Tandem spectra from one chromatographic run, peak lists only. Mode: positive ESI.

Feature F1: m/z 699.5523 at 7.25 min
184.073 : 199, 361.270 : 999
362.272 : 212

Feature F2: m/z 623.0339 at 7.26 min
289.943 : 77, 331.957 : 166
351.956 : 85, 393.973 : 206
413.980 : 137, 415.969 : 105
455.982 : 195, 457.980 : 99
475.989 : 216, 477.988 : 385
540.006 : 981, 541.007 : 121
558.015 : 271, 623.034 : 999

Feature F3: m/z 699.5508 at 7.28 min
184.073 : 306, 361.270 : 999
362.272 : 206

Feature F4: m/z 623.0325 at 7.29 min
289.941 : 86, 331.957 : 120
351.956 : 150, 393.973 : 209
413.978 : 107, 415.971 : 134
455.980 : 230, 457.986 : 83
475.992 : 184, 477.987 : 444
540.002 : 999, 541.002 : 80
558.016 : 319, 623.034 : 905

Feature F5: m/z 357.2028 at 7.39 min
149.137 : 317, 177.052 : 373
183.064 : 309, 189.007 : 326
306.241 : 309, 317.205 : 999
318.201 : 313

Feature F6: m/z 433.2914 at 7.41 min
97.061 : 30, 102.058 : 27
175.152 : 34, 214.161 : 31
310.008 : 28, 344.923 : 28
344.972 : 104, 350.253 : 35
363.286 : 32, 391.138 : 50
391.243 : 401, 392.254 : 107
430.418 : 28, 433.293 : 999

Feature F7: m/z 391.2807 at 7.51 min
110.105 : 105, 184.073 : 186
237.146 : 115, 283.264 : 234
327.160 : 116, 329.176 : 112
347.207 : 108, 349.230 : 391
351.198 : 125, 351.250 : 999
352.256 : 253, 361.261 : 147
389.260 : 119, 391.280 : 727

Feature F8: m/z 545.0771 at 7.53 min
104.106 : 175, 121.101 : 73
146.982 : 418, 184.070 : 77
265.248 : 75, 339.281 : 112
341.300 : 327, 342.303 : 81
485.251 : 191, 487.188 : 60
487.276 : 999, 488.278 : 250
529.495 : 60, 543.371 : 103

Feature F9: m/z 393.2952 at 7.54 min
351.248 : 198, 352.251 : 42
391.284 : 11, 393.294 : 999

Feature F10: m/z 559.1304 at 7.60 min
223.062 : 36, 224.065 : 17
225.047 : 43, 226.047 : 18
227.040 : 24, 285.007 : 17
287.009 : 22, 299.061 : 32
300.060 : 23, 301.059 : 38
356.070 : 12, 357.068 : 36
358.066 : 21, 559.128 : 999

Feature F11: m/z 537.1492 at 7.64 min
167.056 : 352, 223.067 : 702
225.043 : 999, 226.042 : 405
266.999 : 192, 285.008 : 915
286.009 : 334, 299.061 : 896
300.056 : 391, 301.053 : 188
303.016 : 395, 355.064 : 872
356.068 : 321, 357.064 : 241

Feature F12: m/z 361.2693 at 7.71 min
149.006 : 57, 149.023 : 123
237.154 : 41, 317.190 : 42
319.214 : 211, 320.224 : 58
328.036 : 41, 341.300 : 41
359.256 : 122, 361.270 : 999

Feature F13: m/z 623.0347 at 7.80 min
331.959 : 109, 349.957 : 86
351.955 : 82, 393.973 : 324
413.974 : 191, 415.973 : 185
455.984 : 281, 457.989 : 104
475.997 : 226, 477.993 : 343
540.007 : 999, 541.010 : 149
558.016 : 300, 623.034 : 920

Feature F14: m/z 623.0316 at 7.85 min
331.948 : 106, 351.962 : 102
393.969 : 211, 413.975 : 166
415.968 : 203, 455.986 : 213
475.985 : 202, 477.987 : 363
540.007 : 999, 541.012 : 116
558.013 : 268, 620.099 : 104
621.107 : 101, 623.030 : 864

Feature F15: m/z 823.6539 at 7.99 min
146.981 : 105, 184.072 : 420
423.220 : 83, 423.319 : 999
424.327 : 247, 441.267 : 89
441.318 : 193, 442.318 : 78
442.351 : 88, 464.349 : 84
639.442 : 85, 643.517 : 199
767.510 : 106, 768.514 : 75

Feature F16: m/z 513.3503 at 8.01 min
172.066 : 44, 191.115 : 43
195.109 : 45, 209.132 : 48
256.261 : 61, 283.237 : 49
469.328 : 44, 469.367 : 90
470.362 : 55, 471.233 : 43
471.316 : 213, 472.282 : 69
510.497 : 51, 513.353 : 999

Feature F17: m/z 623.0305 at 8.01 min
289.943 : 164, 351.961 : 116
393.977 : 173, 413.967 : 137
455.985 : 182, 475.985 : 178
477.981 : 263, 539.927 : 120
540.005 : 987, 541.008 : 143
558.015 : 266, 620.100 : 523
621.096 : 501, 623.028 : 999

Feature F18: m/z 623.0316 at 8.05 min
331.955 : 145, 393.965 : 208
413.963 : 91, 415.977 : 154
455.986 : 238, 475.995 : 206
477.992 : 357, 539.922 : 159
540.004 : 999, 541.003 : 131
558.020 : 351, 620.097 : 225
621.097 : 471, 623.030 : 977

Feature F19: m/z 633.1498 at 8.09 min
223.062 : 19, 225.047 : 20
227.041 : 11, 285.010 : 16
287.008 : 12, 299.064 : 18
300.062 : 12, 301.059 : 18
355.069 : 18, 356.069 : 20
357.067 : 36, 358.067 : 12
361.026 : 15, 633.149 : 999

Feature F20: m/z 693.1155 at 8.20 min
209.111 : 56, 221.115 : 101
249.149 : 48, 251.119 : 48
263.162 : 149, 301.136 : 44
323.184 : 139, 335.218 : 44
361.270 : 94, 393.270 : 45
413.261 : 69, 633.159 : 69
691.511 : 112, 693.114 : 999

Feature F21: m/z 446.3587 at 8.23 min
149.021 : 18, 149.042 : 17
184.885 : 19, 359.031 : 17
360.023 : 18, 404.312 : 409
405.269 : 19, 405.318 : 87
406.298 : 21, 446.358 : 999

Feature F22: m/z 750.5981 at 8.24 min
301.142 : 106, 413.264 : 999
414.268 : 279, 415.271 : 43

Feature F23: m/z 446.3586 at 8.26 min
120.082 : 23, 140.063 : 24
167.052 : 28, 187.034 : 36
196.122 : 23, 359.033 : 25
404.161 : 25, 404.220 : 28
404.315 : 560, 405.263 : 35
405.311 : 181, 406.313 : 48
427.377 : 24, 446.360 : 999

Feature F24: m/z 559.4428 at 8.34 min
140.068 : 40, 154.084 : 49
404.311 : 139, 405.314 : 37
418.330 : 194, 419.333 : 43
517.396 : 578, 518.402 : 192
519.402 : 35, 557.393 : 45
557.429 : 35, 559.442 : 999

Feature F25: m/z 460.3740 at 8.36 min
184.078 : 31, 184.895 : 32
198.153 : 63, 199.152 : 84
205.127 : 33, 341.304 : 54
345.272 : 37, 395.317 : 29
418.327 : 654, 419.328 : 181
420.323 : 33, 458.288 : 30
458.358 : 36, 460.375 : 999

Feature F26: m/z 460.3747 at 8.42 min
184.888 : 30, 198.142 : 48
199.143 : 25, 288.213 : 22
305.197 : 22, 418.330 : 427
419.326 : 150, 420.337 : 44
422.340 : 34, 444.358 : 34
458.467 : 29, 460.374 : 999

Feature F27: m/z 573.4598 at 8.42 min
154.084 : 92, 418.331 : 198
419.329 : 87, 531.409 : 550
532.322 : 22, 532.414 : 242
571.454 : 26, 573.459 : 999

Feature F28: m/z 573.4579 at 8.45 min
154.082 : 77, 184.883 : 22
418.252 : 23, 418.326 : 187
419.334 : 48, 531.414 : 411
532.338 : 31, 532.403 : 141
533.420 : 49, 573.457 : 999

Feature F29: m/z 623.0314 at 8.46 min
288.920 : 78, 289.941 : 148
331.957 : 98, 351.957 : 145
393.970 : 190, 413.976 : 194
415.972 : 141, 455.988 : 143
475.991 : 292, 477.990 : 472
540.005 : 999, 541.007 : 127
558.012 : 305, 623.024 : 853

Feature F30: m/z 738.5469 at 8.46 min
184.073 : 278, 208.058 : 163
216.927 : 76, 226.953 : 62
229.160 : 103, 242.852 : 57
252.882 : 62, 339.241 : 58
413.264 : 89, 441.291 : 76
464.281 : 135, 465.267 : 83
465.294 : 143, 738.547 : 999

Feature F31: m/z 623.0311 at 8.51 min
292.924 : 97, 331.952 : 114
393.966 : 159, 413.977 : 113
415.972 : 182, 423.248 : 83
455.984 : 255, 457.985 : 152
475.994 : 142, 477.980 : 295
540.004 : 971, 557.941 : 92
558.003 : 276, 623.033 : 999

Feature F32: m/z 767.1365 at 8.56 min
164.010 : 33, 167.055 : 50
184.071 : 444, 341.308 : 58
441.299 : 40, 464.287 : 48
627.502 : 38, 627.535 : 54
707.169 : 222, 708.177 : 153
709.156 : 96, 710.180 : 67
765.555 : 72, 767.137 : 999

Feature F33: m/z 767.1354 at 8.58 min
167.055 : 18, 184.072 : 163
211.095 : 20, 226.950 : 24
237.153 : 20, 299.052 : 15
339.266 : 15, 464.259 : 17
628.534 : 17, 707.168 : 37
708.174 : 46, 709.164 : 27
765.547 : 17, 767.137 : 999

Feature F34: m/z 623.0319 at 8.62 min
289.941 : 122, 331.945 : 232
393.963 : 267, 413.974 : 278
415.972 : 122, 455.988 : 252
457.981 : 126, 476.003 : 283
477.992 : 343, 539.900 : 113
540.004 : 899, 541.006 : 159
558.011 : 279, 623.027 : 999

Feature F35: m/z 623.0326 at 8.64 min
125.991 : 111, 331.953 : 100
393.972 : 188, 413.979 : 141
415.975 : 185, 455.983 : 197
475.993 : 219, 477.988 : 344
493.998 : 89, 539.937 : 111
540.003 : 999, 541.006 : 132
558.016 : 402, 623.038 : 903

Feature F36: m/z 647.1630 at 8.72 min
95.084 : 21, 123.118 : 18
177.163 : 21, 237.080 : 35
238.081 : 25, 239.070 : 23
247.244 : 39, 265.253 : 37
299.063 : 24, 301.052 : 20
355.071 : 19, 356.072 : 20
645.490 : 32, 647.167 : 999

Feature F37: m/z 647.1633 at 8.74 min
153.124 : 62, 169.053 : 53
184.069 : 57, 207.067 : 52
237.076 : 52, 238.078 : 57
293.196 : 51, 299.064 : 50
301.032 : 51, 315.190 : 116
357.070 : 72, 362.029 : 54
645.522 : 81, 647.165 : 999

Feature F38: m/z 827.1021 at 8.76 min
146.984 : 103, 167.072 : 57
184.030 : 62, 184.074 : 367
216.921 : 78, 226.955 : 251
339.181 : 73, 343.217 : 54
420.877 : 62, 473.263 : 56
542.252 : 143, 543.275 : 59
657.503 : 65, 827.099 : 999

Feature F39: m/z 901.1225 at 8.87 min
149.045 : 40, 184.074 : 37
216.927 : 41, 226.944 : 75
227.960 : 36, 329.176 : 39
355.076 : 37, 536.950 : 53
569.286 : 38, 610.967 : 34
781.188 : 44, 784.200 : 36
842.165 : 39, 901.127 : 999

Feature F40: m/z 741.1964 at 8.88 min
149.045 : 107, 167.055 : 460
225.043 : 251, 239.094 : 354
281.051 : 119, 285.009 : 91
299.060 : 999, 300.061 : 241
301.058 : 144, 344.975 : 148
355.068 : 156, 359.027 : 510
360.028 : 160, 415.034 : 188

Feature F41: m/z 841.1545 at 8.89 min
184.072 : 52, 541.121 : 34
781.074 : 59, 781.186 : 530
782.195 : 397, 783.051 : 26
783.186 : 358, 784.185 : 183
785.144 : 38, 785.187 : 53
786.176 : 28, 841.156 : 999

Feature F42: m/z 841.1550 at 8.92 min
184.071 : 41, 223.068 : 15
226.953 : 31, 299.062 : 14
359.066 : 12, 474.993 : 13
477.006 : 13, 495.010 : 17
781.189 : 203, 782.189 : 187
783.188 : 198, 784.181 : 66
785.186 : 41, 841.156 : 999

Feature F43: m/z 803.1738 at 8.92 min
136.997 : 81, 184.077 : 245
285.040 : 233, 359.056 : 596
360.057 : 182, 361.050 : 90
467.101 : 850, 468.101 : 226
469.103 : 199, 541.120 : 999
542.122 : 492, 543.118 : 369
544.121 : 86, 615.145 : 102

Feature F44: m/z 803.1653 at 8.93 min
167.055 : 130, 184.072 : 397
226.953 : 156, 239.088 : 107
285.037 : 180, 359.057 : 823
360.055 : 124, 467.099 : 836
468.102 : 475, 469.103 : 164
541.117 : 999, 542.120 : 573
543.121 : 348, 544.120 : 184

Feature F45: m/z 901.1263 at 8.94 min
136.997 : 46, 140.064 : 84
226.953 : 132, 237.146 : 78
263.164 : 55, 393.252 : 46
469.322 : 48, 781.148 : 49
782.183 : 76, 782.223 : 90
783.179 : 85, 783.214 : 74
841.169 : 46, 901.120 : 999

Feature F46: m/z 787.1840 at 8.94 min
184.073 : 213, 783.184 : 651
784.044 : 66, 784.188 : 999
785.183 : 667, 787.177 : 104

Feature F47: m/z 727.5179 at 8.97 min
184.068 : 107, 226.954 : 119
237.144 : 106, 252.874 : 89
299.054 : 135, 377.255 : 334
389.230 : 105, 415.284 : 71
659.504 : 136, 660.517 : 145
685.452 : 222, 686.438 : 65
725.478 : 73, 727.513 : 999

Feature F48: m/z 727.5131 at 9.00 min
158.958 : 202, 184.068 : 117
218.925 : 149, 225.032 : 112
377.229 : 146, 377.264 : 390
378.265 : 173, 418.982 : 98
659.444 : 161, 659.513 : 644
660.510 : 264, 661.535 : 123
685.453 : 164, 727.508 : 999

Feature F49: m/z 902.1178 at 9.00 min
134.992 : 45, 158.970 : 50
184.072 : 74, 218.909 : 43
226.950 : 170, 250.147 : 49
260.938 : 44, 323.168 : 49
357.037 : 40, 358.063 : 40
362.935 : 54, 430.909 : 42
841.170 : 57, 902.122 : 999

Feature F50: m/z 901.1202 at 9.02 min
158.967 : 36, 200.948 : 26
226.942 : 118, 323.157 : 34
344.961 : 28, 355.071 : 27
357.058 : 32, 478.978 : 25
489.053 : 25, 549.005 : 25
633.492 : 27, 659.515 : 26
661.514 : 30, 901.123 : 999

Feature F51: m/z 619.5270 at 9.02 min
121.098 : 305, 149.132 : 200
173.117 : 324, 277.213 : 731
327.219 : 220, 331.953 : 257
393.971 : 319, 415.952 : 246
415.972 : 222, 475.995 : 338
477.985 : 496, 539.930 : 306
539.999 : 999, 558.016 : 416

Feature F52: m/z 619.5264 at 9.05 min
165.125 : 285, 259.202 : 260
277.211 : 603, 278.220 : 291
295.219 : 238, 327.218 : 234
393.970 : 288, 413.969 : 221
455.985 : 389, 477.984 : 640
539.925 : 237, 540.004 : 999
540.997 : 222, 558.021 : 407

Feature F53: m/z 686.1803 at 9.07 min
223.062 : 732, 224.062 : 111
225.041 : 448, 226.044 : 107
285.007 : 206, 299.060 : 999
300.064 : 261, 301.060 : 119
355.067 : 701, 356.067 : 289
357.067 : 112, 359.023 : 255
371.097 : 117, 429.085 : 160

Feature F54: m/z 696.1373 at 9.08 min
692.137 : 73, 693.133 : 999
694.135 : 678, 696.132 : 92

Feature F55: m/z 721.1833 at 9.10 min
237.077 : 37, 238.080 : 17
239.074 : 14, 285.011 : 11
299.061 : 18, 300.062 : 12
301.052 : 12, 355.065 : 30
356.069 : 19, 357.067 : 40
359.025 : 18, 360.022 : 16
361.021 : 20, 721.182 : 999

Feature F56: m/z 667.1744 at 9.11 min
167.055 : 596, 200.950 : 180
225.043 : 453, 226.948 : 502
239.094 : 523, 285.008 : 256
299.060 : 796, 311.296 : 225
341.010 : 191, 355.069 : 425
359.020 : 999, 360.031 : 401
361.027 : 218, 429.090 : 233

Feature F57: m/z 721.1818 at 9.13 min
225.045 : 32, 237.076 : 36
238.078 : 30, 239.071 : 35
286.005 : 28, 301.040 : 27
355.068 : 25, 356.080 : 26
357.066 : 49, 358.074 : 28
359.026 : 27, 361.036 : 29
719.496 : 29, 721.182 : 999

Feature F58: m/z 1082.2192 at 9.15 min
176.070 : 28, 188.071 : 23
226.955 : 26, 294.944 : 26
355.070 : 55, 377.271 : 28
395.237 : 24, 431.080 : 30
433.040 : 36, 640.091 : 36
659.497 : 23, 1079.267 : 23
1080.426 : 28, 1082.229 : 999

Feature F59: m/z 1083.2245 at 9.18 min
1081.029 : 133, 1081.227 : 982
1083.224 : 999

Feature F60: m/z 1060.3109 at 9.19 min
216.921 : 18, 226.931 : 18
226.955 : 33, 237.140 : 23
277.185 : 20, 420.877 : 17
469.092 : 17, 563.056 : 13
659.512 : 15, 716.537 : 14
999.252 : 17, 1000.273 : 16
1018.898 : 14, 1060.310 : 999

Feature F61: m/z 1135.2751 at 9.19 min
167.057 : 93, 226.951 : 89
227.010 : 49, 294.933 : 61
355.057 : 59, 359.152 : 54
426.841 : 52, 659.511 : 60
660.517 : 70, 1121.808 : 49
1133.087 : 81, 1133.189 : 350
1133.278 : 972, 1135.277 : 999

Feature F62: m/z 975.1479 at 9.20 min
226.946 : 75, 239.097 : 20
295.170 : 17, 355.071 : 21
356.071 : 22, 357.063 : 18
360.028 : 19, 415.023 : 30
418.974 : 25, 432.918 : 18
435.259 : 19, 641.083 : 28
698.037 : 19, 975.140 : 999

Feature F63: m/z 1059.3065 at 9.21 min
137.005 : 58, 195.093 : 49
216.920 : 67, 223.064 : 43
226.951 : 136, 232.957 : 45
270.988 : 43, 372.039 : 42
393.260 : 42, 599.443 : 49
659.535 : 94, 660.507 : 46
1055.032 : 42, 1059.307 : 999

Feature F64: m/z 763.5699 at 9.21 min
179.101 : 133, 184.074 : 124
226.949 : 107, 237.145 : 443
249.150 : 136, 251.169 : 99
263.158 : 215, 293.172 : 999
294.177 : 244, 323.180 : 283
353.192 : 221, 423.273 : 359
424.282 : 121, 425.296 : 106

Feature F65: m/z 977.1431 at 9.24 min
139.081 : 122, 140.070 : 77
359.022 : 106, 359.060 : 135
541.105 : 99, 855.098 : 105
855.205 : 703, 856.203 : 312
857.114 : 81, 857.180 : 195
858.212 : 189, 975.079 : 469
975.149 : 999, 977.134 : 937

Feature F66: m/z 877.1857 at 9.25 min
359.055 : 341, 360.055 : 104
433.075 : 297, 434.068 : 96
435.070 : 59, 467.100 : 375
468.103 : 153, 469.096 : 106
541.118 : 999, 542.121 : 502
543.115 : 315, 544.120 : 97
615.139 : 105, 616.133 : 63

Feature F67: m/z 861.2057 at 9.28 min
857.204 : 779, 858.206 : 999
859.203 : 762, 861.203 : 143

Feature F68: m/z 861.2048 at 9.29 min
857.205 : 809, 858.205 : 999
859.204 : 774, 861.207 : 140

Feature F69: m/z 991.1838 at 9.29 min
101.072 : 77, 226.955 : 95
359.059 : 63, 433.076 : 46
467.106 : 59, 541.118 : 112
542.121 : 73, 855.211 : 999
856.214 : 713, 857.206 : 572
858.204 : 240, 859.221 : 158
989.219 : 45, 991.174 : 51

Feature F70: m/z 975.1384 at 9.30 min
140.063 : 30, 158.966 : 59
167.052 : 29, 226.919 : 29
226.956 : 96, 239.085 : 41
430.888 : 30, 430.915 : 44
475.009 : 31, 855.209 : 41
856.190 : 29, 857.216 : 33
916.148 : 30, 975.143 : 999

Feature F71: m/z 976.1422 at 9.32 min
216.924 : 25, 218.920 : 20
226.947 : 47, 294.920 : 23
362.933 : 21, 419.982 : 24
430.917 : 27, 497.341 : 21
567.048 : 19, 855.213 : 44
856.208 : 28, 857.188 : 22
858.212 : 22, 976.143 : 999

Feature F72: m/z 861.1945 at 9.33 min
857.202 : 771, 858.206 : 999
859.071 : 69, 859.202 : 821
861.191 : 133

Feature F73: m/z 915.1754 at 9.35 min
149.043 : 17, 226.953 : 20
355.055 : 21, 356.069 : 20
357.068 : 15, 418.982 : 15
490.044 : 13, 855.140 : 22
855.211 : 67, 856.215 : 41
857.208 : 34, 858.182 : 26
859.187 : 15, 915.176 : 999

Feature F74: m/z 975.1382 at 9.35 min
99.118 : 23, 140.067 : 22
158.963 : 36, 167.045 : 28
167.059 : 31, 226.952 : 112
227.949 : 37, 233.906 : 25
239.090 : 36, 252.878 : 23
856.223 : 24, 857.196 : 25
972.237 : 30, 975.137 : 999

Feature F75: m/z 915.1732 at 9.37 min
167.054 : 20, 216.920 : 20
239.097 : 26, 300.052 : 21
355.072 : 23, 357.068 : 22
359.034 : 29, 476.001 : 18
855.144 : 16, 855.204 : 64
856.216 : 43, 857.183 : 19
858.209 : 39, 915.174 : 999

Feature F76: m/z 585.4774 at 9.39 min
106.065 : 299, 200.142 : 265
202.159 : 79, 228.177 : 101
250.159 : 75, 270.222 : 74
298.248 : 255, 336.267 : 93
384.327 : 93, 394.344 : 147
406.341 : 76, 499.406 : 999
500.414 : 276, 585.469 : 246

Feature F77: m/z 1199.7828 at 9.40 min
675.333 : 25, 1197.759 : 72
1199.770 : 999

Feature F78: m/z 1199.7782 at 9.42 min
216.900 : 20, 226.951 : 18
362.836 : 16, 492.144 : 17
619.299 : 20, 703.386 : 16
729.303 : 19, 1084.070 : 16
1197.767 : 43, 1199.777 : 999

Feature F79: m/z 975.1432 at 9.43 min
167.060 : 33, 226.946 : 98
299.065 : 37, 355.053 : 31
355.081 : 48, 369.230 : 32
416.039 : 48, 431.892 : 37
554.968 : 31, 972.311 : 32
973.281 : 44, 975.152 : 999

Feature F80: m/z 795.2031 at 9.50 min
223.067 : 20, 237.080 : 58
238.077 : 27, 239.079 : 36
299.054 : 19, 300.060 : 20
301.060 : 14, 355.066 : 35
356.067 : 27, 357.066 : 27
359.026 : 24, 360.026 : 19
361.028 : 18, 795.203 : 999

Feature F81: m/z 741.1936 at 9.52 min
167.056 : 628, 200.950 : 243
225.043 : 326, 239.081 : 175
285.014 : 148, 299.062 : 999
300.065 : 149, 301.060 : 157
323.182 : 423, 327.224 : 599
344.978 : 207, 358.989 : 160
359.028 : 370, 415.036 : 157

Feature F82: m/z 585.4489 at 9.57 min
158.955 : 81, 158.971 : 125
176.067 : 83, 216.140 : 90
216.919 : 95, 226.950 : 250
243.938 : 90, 244.979 : 74
301.218 : 135, 302.216 : 82
359.249 : 211, 529.390 : 162
583.448 : 98, 585.446 : 999

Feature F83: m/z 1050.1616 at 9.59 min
158.969 : 78, 208.960 : 56
226.952 : 281, 239.003 : 58
239.102 : 71, 294.937 : 56
301.060 : 126, 318.922 : 57
419.002 : 68, 504.870 : 67
540.880 : 64, 774.973 : 56
779.555 : 73, 1050.151 : 999

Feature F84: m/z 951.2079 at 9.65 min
359.057 : 88, 433.074 : 432
434.072 : 153, 435.069 : 82
467.100 : 311, 468.104 : 118
469.096 : 89, 507.091 : 124
541.117 : 999, 542.118 : 463
543.116 : 284, 544.115 : 88
615.137 : 214, 616.138 : 120

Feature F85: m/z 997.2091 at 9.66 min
433.072 : 547, 434.074 : 163
467.099 : 230, 468.100 : 127
507.091 : 187, 541.118 : 999
542.119 : 473, 543.114 : 275
615.139 : 196, 929.223 : 568
930.223 : 514, 931.224 : 555
932.224 : 233, 933.224 : 127

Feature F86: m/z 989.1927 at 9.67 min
299.062 : 19, 300.059 : 15
301.062 : 13, 355.072 : 18
356.074 : 15, 929.228 : 199
930.235 : 196, 931.228 : 214
932.107 : 14, 932.227 : 113
933.202 : 42, 934.194 : 14
934.245 : 36, 989.195 : 999

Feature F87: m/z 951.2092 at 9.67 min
359.055 : 100, 433.074 : 352
434.072 : 135, 435.080 : 75
467.099 : 396, 468.101 : 150
507.091 : 113, 541.121 : 999
542.121 : 582, 543.117 : 321
544.117 : 97, 615.139 : 224
616.135 : 132, 617.138 : 91

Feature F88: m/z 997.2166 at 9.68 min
433.075 : 489, 434.074 : 170
467.098 : 242, 507.093 : 176
541.119 : 999, 542.122 : 546
543.118 : 286, 615.135 : 244
929.232 : 596, 930.228 : 435
931.229 : 408, 932.230 : 163
993.196 : 188, 994.197 : 188

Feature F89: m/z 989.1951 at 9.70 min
167.061 : 25, 226.953 : 24
285.013 : 15, 299.067 : 17
433.038 : 24, 512.885 : 15
929.228 : 129, 930.228 : 103
931.238 : 115, 932.146 : 17
932.230 : 62, 933.060 : 14
933.202 : 25, 989.194 : 999

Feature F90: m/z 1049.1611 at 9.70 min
200.952 : 29, 216.926 : 37
226.924 : 41, 226.951 : 73
355.041 : 25, 446.898 : 24
478.956 : 26, 565.071 : 27
929.244 : 43, 930.230 : 59
931.234 : 88, 933.194 : 27
933.237 : 35, 1049.163 : 999

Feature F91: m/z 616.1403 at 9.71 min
169.051 : 55, 239.095 : 120
240.098 : 63, 241.096 : 58
287.004 : 86, 299.062 : 84
300.063 : 56, 356.068 : 92
357.065 : 122, 358.062 : 127
359.070 : 64, 613.476 : 213
614.472 : 113, 616.142 : 999

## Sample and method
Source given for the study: animalia
Mass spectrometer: maXis
Preparation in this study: Bile extracts, positive mode LC-MS/MS on a Bruker maXis instrument.
This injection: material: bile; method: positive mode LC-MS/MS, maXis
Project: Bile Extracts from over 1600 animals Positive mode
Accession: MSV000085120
